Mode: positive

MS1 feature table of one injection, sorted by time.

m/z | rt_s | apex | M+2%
272.186 | 162 | 1.1e4 | -
257.975 | 162 | 1.0e4 | -
328.157 | 162 | 3.6e3 | -
543.614 | 162 | 3.5e3 | -
450.500 | 162 | 3.2e3 | -
215.125 | 162 | 1.3e4 | -
407.187 | 162 | 9.5e3 | -
429.172 | 162 | 4.9e3 | -
186.036 | 162 | 3.2e3 | -
402.235 | 162 | 3.2e3 | -
450.249 | 162 | 2.9e3 | -
147.091 | 162 | 1.4e4 | -
777.883 | 162 | 6.6e3 | -
330.205 | 162 | 5.4e3 | -
506.625 | 162 | 4.9e3 | -
207.124 | 162 | 3.1e3 | -
948.961 | 162 | 2.6e3 | -
758.971 | 163 | 8.0e3 | -
758.772 | 163 | 7.3e3 | -
759.171 | 163 | 6.6e3 | -
393.756 | 163 | 6.0e3 | -
948.459 | 163 | 5.1e3 | -
948.212 | 163 | 4.5e3 | -
759.374 | 163 | 4.3e3 | -
777.632 | 163 | 4.2e3 | -
758.573 | 163 | 3.4e3 | -
330.201 | 163 | 4.0e3 | -
684.560 | 163 | 2.7e3 | -
745.361 | 163 | 2.6e3 | -
516.308 | 164 | 1.2e4 | -
274.965 | 164 | 3.7e3 | -
684.361 | 164 | 3.4e3 | -
323.105 | 164 | 3.0e3 | -
535.279 | 164 | 2.7e3 | -
551.630 | 164 | 2.6e3 | -
497.005 | 164 | 1.3e4 | -
496.754 | 164 | 1.2e4 | -
491.932 | 164 | 1.0e4 | -
662.003 | 164 | 5.1e3 | -
506.268 | 164 | 4.4e3 | -
